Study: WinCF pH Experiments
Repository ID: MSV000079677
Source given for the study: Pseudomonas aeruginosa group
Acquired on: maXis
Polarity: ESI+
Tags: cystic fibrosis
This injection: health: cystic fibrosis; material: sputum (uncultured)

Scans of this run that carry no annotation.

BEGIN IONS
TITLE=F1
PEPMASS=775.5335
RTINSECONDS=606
184.0723 100
775.5356 22
494.5637 16
385.2719 10
772.8669 5
185.0774 5
599.4919 4
411.4937 4
410.4703 4
649.5918 4
END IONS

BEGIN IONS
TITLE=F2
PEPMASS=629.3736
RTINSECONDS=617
629.3701 100
264.2669 15
262.2520 12
558.4778 12
133.0841 10
150.1040 10
339.2961 10
612.6134 9
397.2484 8
595.9315 8
END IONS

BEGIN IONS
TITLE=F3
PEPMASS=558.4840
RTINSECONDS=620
558.4832 100
300.2874 12
556.5312 12
223.0882 10
555.4318 10
167.0410 9
177.1841 8
273.2219 8
185.1269 8
309.1701 8
END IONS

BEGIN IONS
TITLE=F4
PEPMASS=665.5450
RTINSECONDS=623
276.1219 100
204.1376 32
294.1335 27
248.1235 12
202.1243 11
277.1281 10
121.0634 10
662.7469 8
663.4769 8
267.1399 7
END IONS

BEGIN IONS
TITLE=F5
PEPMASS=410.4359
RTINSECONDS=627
410.4372 100
186.1846 18
257.3152 17
98.1009 15
242.2608 15
256.2662 14
97.1028 13
130.1561 13
197.2325 12
184.0766 12
END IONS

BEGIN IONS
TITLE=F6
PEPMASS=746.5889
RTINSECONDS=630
184.0717 100
605.5552 37
606.5485 19
267.2633 18
318.3035 14
309.2336 13
604.5417 11
379.0706 11
120.9633 11
584.6219 11
END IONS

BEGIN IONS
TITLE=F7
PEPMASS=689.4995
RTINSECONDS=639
689.4998 100
687.4957 27
241.0716 19
577.3704 16
579.3916 15
171.0943 13
151.0777 13
215.1741 13
184.1040 12
240.0558 12
END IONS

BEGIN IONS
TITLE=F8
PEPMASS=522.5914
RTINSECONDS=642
522.5903 100
520.5764 55
270.2775 14
282.3170 13
284.2872 9
270.3124 8
286.3069 7
519.5714 7
242.2872 6
268.2998 6
END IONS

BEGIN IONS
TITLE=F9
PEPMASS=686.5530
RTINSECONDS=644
241.0699 100
239.0542 58
221.0449 39
297.1296 29
241.1105 24
169.0480 23
240.0562 23
686.5547 22
242.0722 22
577.3661 21
END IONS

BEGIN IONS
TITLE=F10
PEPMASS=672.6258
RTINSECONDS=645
672.6279 100
184.0715 11
670.6685 9
286.3092 7
375.3109 7
480.5242 6
124.0878 6
125.0727 6
192.1405 6
604.6015 6
END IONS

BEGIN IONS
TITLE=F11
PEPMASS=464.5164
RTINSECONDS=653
464.5154 100
214.2593 28
242.2849 23
424.4475 20
256.2697 17
462.4912 16
212.2353 14
251.1280 14
166.1173 13
171.1324 13
END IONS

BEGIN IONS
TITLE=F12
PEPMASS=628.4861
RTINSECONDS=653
560.4971 100
561.5051 48
494.5204 10
286.3099 9
560.5916 9
119.0879 8
562.5021 7
166.1299 7
626.6626 7
230.1313 7
END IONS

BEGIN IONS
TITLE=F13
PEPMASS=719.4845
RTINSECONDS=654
184.0719 100
438.5013 44
439.5027 30
577.5138 30
719.4858 29
716.8117 20
578.5163 18
264.2604 13
717.6208 11
110.9647 10
END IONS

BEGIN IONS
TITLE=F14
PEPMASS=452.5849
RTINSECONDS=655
229.2712 100
151.1680 99
365.9966 99
153.1862 94
144.9925 91
450.7034 90
172.1634 88
241.2501 88
109.1192 83
149.1534 80
END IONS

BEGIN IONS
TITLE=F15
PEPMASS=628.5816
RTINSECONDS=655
560.5808 100
561.5880 48
132.1217 35
495.5981 15
102.0849 14
335.3373 13
321.2868 13
189.1712 12
413.3310 12
124.1036 12
END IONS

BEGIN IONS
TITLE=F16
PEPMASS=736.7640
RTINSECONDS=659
184.1272 100
607.5771 25
552.4973 23
663.6573 22
608.5753 17
664.6498 17
496.4155 17
185.1324 12
619.7621 11
326.2588 10
END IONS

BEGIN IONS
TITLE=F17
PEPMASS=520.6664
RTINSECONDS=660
518.7207 100
264.2451 78
330.0009 71
201.2322 64
502.6536 64
190.8916 64
263.2210 63
123.1150 62
175.0560 60
517.7214 60
END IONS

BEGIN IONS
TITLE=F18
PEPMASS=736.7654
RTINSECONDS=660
184.1286 100
663.6517 48
607.5758 31
185.1329 28
551.4974 15
608.5800 11
734.7885 10
167.0970 10
496.4247 9
664.6577 9
END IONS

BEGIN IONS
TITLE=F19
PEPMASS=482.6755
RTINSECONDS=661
482.6758 100
199.1534 10
465.6723 9
464.6575 9
480.6656 9
365.1830 8
403.8269 8
267.1967 8
479.5671 7
254.1785 7
END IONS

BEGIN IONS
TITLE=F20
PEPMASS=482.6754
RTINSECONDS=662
482.6758 100
464.6588 19
465.6704 12
434.9184 9
98.1346 9
205.1174 8
151.1965 8
327.3125 8
101.0889 7
409.3432 7
END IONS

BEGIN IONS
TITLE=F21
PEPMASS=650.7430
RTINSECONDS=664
264.3073 100
265.3114 27
282.3213 20
252.3052 14
283.3233 8
135.1389 5
630.7073 5
284.3323 5
632.7275 4
266.3182 4
END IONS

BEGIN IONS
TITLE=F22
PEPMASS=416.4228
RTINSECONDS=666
416.4248 100
178.1198 8
251.2107 7
123.1197 6
309.1394 6
349.1245 6
205.0837 6
124.0898 6
132.1011 6
372.2287 5
END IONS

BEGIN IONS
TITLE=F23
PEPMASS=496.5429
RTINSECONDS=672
496.5427 100
494.5290 50
494.5612 43
254.2811 10
240.2644 9
478.5320 8
268.2991 7
258.2786 6
255.2909 5
479.5366 4
END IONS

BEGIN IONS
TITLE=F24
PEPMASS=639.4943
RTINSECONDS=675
264.2678 100
265.2682 38
282.3142 31
482.5318 30
282.2793 29
268.2978 28
636.7278 25
155.1776 23
639.4961 22
354.3780 20
END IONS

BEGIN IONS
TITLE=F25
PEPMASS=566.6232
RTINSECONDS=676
282.3156 100
264.2660 62
284.2914 43
282.2775 42
283.3174 39
254.2832 33
300.2874 32
566.6225 31
563.5269 31
564.5248 29
END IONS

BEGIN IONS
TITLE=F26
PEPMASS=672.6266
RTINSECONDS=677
672.6307 100
184.0741 68
670.6251 30
669.5674 23
669.7339 18
670.5764 18
185.0788 17
263.1161 16
283.3159 16
180.1312 15
END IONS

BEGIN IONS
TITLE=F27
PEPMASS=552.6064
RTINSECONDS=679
254.2812 100
550.6210 67
282.3133 47
264.2657 47
464.5181 38
226.2483 34
270.2777 33
283.3159 31
278.2849 28
268.2967 26
END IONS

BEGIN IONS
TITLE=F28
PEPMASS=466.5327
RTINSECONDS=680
466.5327 100
464.5146 15
242.2841 2
137.1315 2
156.1492 2
353.4073 2
104.1403 2
450.5131 2
272.3283 2
254.2417 2
END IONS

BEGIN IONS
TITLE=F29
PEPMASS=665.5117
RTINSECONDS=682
264.2669 100
265.2662 27
662.7592 25
252.2668 24
665.5134 22
283.1733 22
124.0881 15
282.2741 14
662.6028 13
663.7468 12
END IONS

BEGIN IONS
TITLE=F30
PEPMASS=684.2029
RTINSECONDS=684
429.0879 100
359.0271 85
239.0955 78
355.0696 59
430.0884 54
341.0164 53
225.0439 50
223.0568 37
299.0588 34
356.0688 34
END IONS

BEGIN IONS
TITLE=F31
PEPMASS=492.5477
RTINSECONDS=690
492.5508 100
490.5328 90
478.5331 52
252.2665 41
270.3152 41
253.2717 36
242.2858 34
270.2736 34
198.2244 30
329.3160 30
END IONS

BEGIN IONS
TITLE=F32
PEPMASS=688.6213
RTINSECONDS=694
688.6231 100
685.5811 13
685.4273 12
138.1042 9
685.6402 9
466.5263 8
265.2638 8
327.1373 7
481.5215 7
182.0968 7
END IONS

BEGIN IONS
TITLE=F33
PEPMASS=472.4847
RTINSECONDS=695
472.4857 100
470.5461 27
469.5384 18
232.0774 12
343.2220 11
256.1740 10
127.0271 9
148.0842 9
159.9751 9
233.2265 9
END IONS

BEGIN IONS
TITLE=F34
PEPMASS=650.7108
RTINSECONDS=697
264.2657 100
282.3107 38
520.5871 23
648.6193 23
632.6456 20
648.5597 19
282.2744 19
284.2943 16
124.0844 14
139.0885 13
END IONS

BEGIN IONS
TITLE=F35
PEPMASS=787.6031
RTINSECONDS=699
184.0726 100
164.0055 16
783.5747 11
134.0901 10
185.0773 10
146.9828 10
510.5588 9
785.7528 8
787.5920 8
650.5173 8
END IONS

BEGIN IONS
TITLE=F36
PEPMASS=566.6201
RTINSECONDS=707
282.3144 100
300.2857 53
520.5828 35
283.3174 34
284.2960 34
282.2766 30
510.5580 26
566.6216 21
452.4799 21
254.2838 20
END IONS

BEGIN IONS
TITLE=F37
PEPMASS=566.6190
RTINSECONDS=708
282.3118 100
300.2881 39
264.2661 32
520.5837 31
282.2797 27
284.2915 26
283.3160 26
510.5636 25
452.4789 22
254.2818 17
END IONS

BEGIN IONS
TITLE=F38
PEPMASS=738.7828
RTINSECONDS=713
452.4791 100
184.0706 33
453.4866 24
466.5350 21
241.0685 20
467.5383 18
738.7798 14
698.4622 13
164.0080 13
454.4987 13
END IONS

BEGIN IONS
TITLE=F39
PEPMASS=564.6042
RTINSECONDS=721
264.2655 100
282.3134 43
282.2792 26
265.2697 23
252.2662 19
284.2922 19
268.2975 12
236.2354 10
254.2452 9
283.3186 8
END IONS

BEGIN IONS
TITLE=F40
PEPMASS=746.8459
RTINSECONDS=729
184.0724 100
466.5323 58
746.8452 36
467.5388 22
164.0093 21
703.4538 17
704.4566 16
744.5919 13
744.8350 13
580.6198 13
END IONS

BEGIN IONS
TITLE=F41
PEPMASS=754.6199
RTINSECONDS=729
253.0687 100
184.0717 30
271.0791 16
254.0713 13
272.0799 9
181.0459 8
510.5497 8
209.0799 7
752.7952 7
146.9796 6
END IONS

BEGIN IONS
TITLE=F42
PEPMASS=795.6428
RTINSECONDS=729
508.5440 100
509.5468 66
466.5314 30
184.0714 18
510.5617 18
301.1458 14
649.7489 14
164.0194 14
148.9881 13
655.5583 12
END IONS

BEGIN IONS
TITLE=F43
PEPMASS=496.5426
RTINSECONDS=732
496.5428 100
494.5647 31
268.2991 15
272.2906 13
282.3159 12
478.5309 9
226.2532 7
258.2748 7
240.2681 7
493.5503 6
END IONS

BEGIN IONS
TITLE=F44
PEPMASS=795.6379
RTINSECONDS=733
508.5393 100
466.5305 34
509.5449 30
508.6143 15
139.1472 14
120.9712 13
146.9827 13
482.5750 12
258.2964 12
459.2364 12
END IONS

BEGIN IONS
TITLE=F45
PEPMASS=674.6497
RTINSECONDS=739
166.0956 100
184.0729 43
466.5332 33
674.6542 28
467.5356 19
124.0850 18
109.0740 18
264.2655 14
672.6305 13
180.1946 13
END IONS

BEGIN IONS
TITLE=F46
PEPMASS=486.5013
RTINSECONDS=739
483.5321 100
484.5342 75
486.4979 62
254.2833 53
255.2907 36
132.1020 27
258.2769 21
230.2465 19
283.3189 19
465.5201 16
END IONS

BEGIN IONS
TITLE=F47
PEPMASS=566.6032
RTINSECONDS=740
282.3159 100
300.2890 43
283.3148 27
511.5604 26
284.2924 26
264.2661 25
282.2782 23
254.2846 23
464.5183 21
510.5583 21
END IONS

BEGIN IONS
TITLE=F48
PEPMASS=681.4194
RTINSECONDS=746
681.4189 100
381.1349 50
325.6507 15
292.2959 14
269.0522 14
327.0476 14
513.2390 14
437.2028 14
327.0848 13
457.1638 12
END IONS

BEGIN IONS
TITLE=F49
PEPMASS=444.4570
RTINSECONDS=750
444.4570 100
224.0969 5
183.0726 5
202.8558 5
293.2451 5
301.1403 5
321.1872 5
399.2850 5
399.3446 4
316.3287 4
END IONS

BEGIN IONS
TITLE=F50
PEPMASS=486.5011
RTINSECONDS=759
483.5282 100
486.5011 57
484.5334 43
258.2755 30
465.5204 30
255.2873 29
256.2851 25
254.2865 21
227.2547 16
282.3116 16
END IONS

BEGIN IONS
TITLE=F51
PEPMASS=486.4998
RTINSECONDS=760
484.5310 100
486.4961 85
483.5298 78
465.5202 25
227.2563 21
254.2822 19
466.5225 15
254.2493 14
276.7248 13
258.2713 13
END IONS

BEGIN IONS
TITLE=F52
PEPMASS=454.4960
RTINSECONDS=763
454.4964 100
254.2825 28
226.2488 26
230.2458 23
436.4835 23
184.2192 15
282.3078 14
198.2233 13
212.2325 13
339.0723 11
END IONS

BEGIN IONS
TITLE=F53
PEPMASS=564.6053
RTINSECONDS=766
282.3141 100
282.2843 36
510.5608 31
284.2906 29
264.2647 27
283.3172 23
254.2879 22
520.5808 20
268.2979 19
562.5970 17
END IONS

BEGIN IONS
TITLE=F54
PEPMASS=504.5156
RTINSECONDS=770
504.5118 100
501.5360 18
474.6513 16
279.1954 15
461.3212 15
256.2961 15
440.8094 15
333.1988 14
139.0756 14
184.9814 14
END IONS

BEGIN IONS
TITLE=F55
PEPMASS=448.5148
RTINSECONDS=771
448.5148 100
428.7479 12
168.0406 9
301.2551 8
445.5276 8
150.0940 8
291.3118 8
99.0980 8
124.1059 8
446.4328 8
END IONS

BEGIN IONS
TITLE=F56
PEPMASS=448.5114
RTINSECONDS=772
448.5140 100
445.5157 15
110.1178 15
95.0634 14
424.4157 14
231.0797 13
324.8047 13
109.1178 12
406.8560 12
221.1531 12
END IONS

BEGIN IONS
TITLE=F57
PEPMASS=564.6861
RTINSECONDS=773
282.3522 100
284.3329 70
520.6550 33
264.3050 33
268.3359 27
562.6633 23
254.3195 19
564.6901 16
296.3704 16
282.3173 16
END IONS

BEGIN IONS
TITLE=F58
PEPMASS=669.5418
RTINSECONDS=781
669.5402 100
385.2767 24
311.2901 24
284.2632 23
412.3765 23
283.2607 21
510.3280 17
298.3141 17
342.3755 16
271.2579 15
END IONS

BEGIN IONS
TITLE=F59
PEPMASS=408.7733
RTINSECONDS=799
355.1910 100
331.2171 86
335.1664 72
339.2126 51
343.1869 48
321.2101 46
323.2397 44
332.2184 43
314.2073 40
336.1703 39
END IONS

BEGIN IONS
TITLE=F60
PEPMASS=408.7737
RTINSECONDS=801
335.1647 100
331.2151 69
337.1762 61
355.1896 60
184.0721 50
356.1976 47
312.0280 42
340.2280 30
163.0147 27
371.2606 27
END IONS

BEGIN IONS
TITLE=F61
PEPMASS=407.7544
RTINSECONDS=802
355.1914 100
331.2115 58
336.1650 52
337.1768 51
338.1834 47
264.2661 43
184.0712 40
354.1945 39
341.2365 39
214.9224 39
END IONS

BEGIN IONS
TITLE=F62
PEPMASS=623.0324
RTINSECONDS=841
623.0309 100
540.0060 50
541.0400 19
125.0103 18
477.9931 17
393.9492 15
393.9759 15
374.0523 13
181.0417 13
392.8789 13
END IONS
